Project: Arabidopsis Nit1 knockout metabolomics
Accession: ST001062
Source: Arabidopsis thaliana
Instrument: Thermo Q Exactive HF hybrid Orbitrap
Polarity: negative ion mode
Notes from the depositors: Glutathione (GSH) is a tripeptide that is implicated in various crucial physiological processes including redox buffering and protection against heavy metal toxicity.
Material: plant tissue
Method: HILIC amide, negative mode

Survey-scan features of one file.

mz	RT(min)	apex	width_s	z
261.9803	1.37	7.8e5	2	-
154.9976	1.37	5.3e5	2	-
84.0078	1.37	5.1e5	3	-
96.9588	1.37	5.0e5	2	-
253.0466	1.37	4.9e5	2	-
156.0292	1.37	3.7e5	2	-
124.9903	1.37	3.3e5	2	-
242.0152	1.37	2.6e5	3	-
251.0596	1.37	2.5e5	3	-
288.9993	1.37	4.0e6	2	1
339.9964	1.37	3.9e6	2	1
263.0894	1.37	3.5e6	2	1
187.0241	1.37	2.3e6	2	-
429.1039	1.37	2.3e6	1	-
210.0082	1.37	2.2e6	2	-
419.1351	1.37	1.6e6	2	1
419.0756	1.37	1.6e6	2	-
418.0760	1.37	1.4e6	2	-
383.0986	1.37	1.3e6	1	-
145.0132	1.37	1.2e6	3	-
111.0076	1.37	1.1e6	2	-
142.9975	1.37	1.0e6	2	-
157.0133	1.37	9.3e5	2	-
112.9867	1.37	7.8e5	2	-
153.0660	1.37	7.0e5	2	-
281.1395	1.37	6.7e5	2	-
71.0125	1.37	5.9e5	2	-
191.0191	1.37	5.5e5	17	-
373.0206	1.37	4.3e5	2	-
424.0178	1.37	4.1e5	1	-
127.0025	1.37	4.0e5	2	-
223.0243	1.37	3.9e5	1	-
229.9948	1.37	3.8e5	2	-
85.0282	1.37	3.7e5	2	-
286.0722	1.37	3.5e5	2	-
87.0075	1.37	3.5e5	3	-
263.9770	1.37	2.8e5	2	-
224.9954	1.37	2.7e5	1	-
95.0238	1.38	1.4e6	1	-
207.0506	1.38	1.2e6	2	1
446.0943	1.38	9.4e5	2	-
251.0407	1.38	6.9e5	2	-
172.0971	1.38	6.7e5	2	-
249.0736	1.38	5.6e5	3	-
161.0446	1.38	3.6e5	4	-
143.0339	1.38	3.0e5	3	-
274.9838	1.39	4.0e6	2	-
325.9809	1.39	2.6e6	2	-
128.9818	1.39	2.2e6	3	1
245.0302	1.39	2.1e6	2	1
144.0292	1.39	9.3e5	4	1
257.0667	1.39	7.8e5	2	-
371.0596	1.39	6.9e5	5	-
308.0261	1.39	6.5e5	4	-
247.9645	1.39	5.1e5	2	-
210.9796	1.39	2.8e5	1	-
63.9611	1.39	2.7e5	1	-
403.0463	1.39	1.3e6	3	1
308.0624	1.39	7.4e5	1	-
281.0434	1.39	5.7e5	1	-
204.0509	1.39	5.4e5	4	1
359.0599	1.39	4.6e5	2	-
359.0234	1.39	3.7e5	3	-
224.8032	1.39	2.9e5	6	-
100.9324	1.40	9.4e5	2	-
745.5032	1.40	8.1e5	5	1
654.1686	1.41	4.2e5	5	1
747.5186	1.41	3.0e5	4	1
111.0075	1.42	8.4e5	1	1
418.0994	1.42	4.6e5	3	1
61.9870	1.43	3.8e6	6	-
101.0232	1.43	1.9e6	3	1
743.4879	1.43	1.7e6	6	1
320.0623	1.43	8.9e5	5	-
73.0282	1.43	7.7e5	2	-
231.9315	1.43	7.7e5	36	-
65.6861	1.43	5.4e5	4	-
295.0823	1.43	4.2e5	3	1
98.0234	1.43	4.0e5	2	1
281.0070	1.43	3.9e5	4	1
401.1090	1.43	3.6e5	3	1
197.0449	1.43	3.1e5	4	1
741.4728	1.44	2.2e6	5	1
91.0024	1.44	1.7e6	9	-
352.0531	1.44	1.7e6	4	1
415.0489	1.44	1.1e6	3	1
126.9039	1.44	1.1e6	8	-
111.0076	1.44	1.0e6	2	1
293.0435	1.44	9.6e5	3	-
295.0403	1.44	3.3e5	3	1
391.0804	1.44	3.2e5	3	1
98.0235	1.44	1.2e6	2	1
388.0299	1.44	8.1e5	4	1
231.0144	1.44	7.0e5	3	1
203.0192	1.44	3.7e5	3	-
101.9325	1.44	2.7e5	3	-
142.9975	1.45	2.1e6	3	1
173.0083	1.45	2.0e6	4	1
165.0218	1.45	7.1e5	3	1
112.9866	1.45	4.1e5	3	-
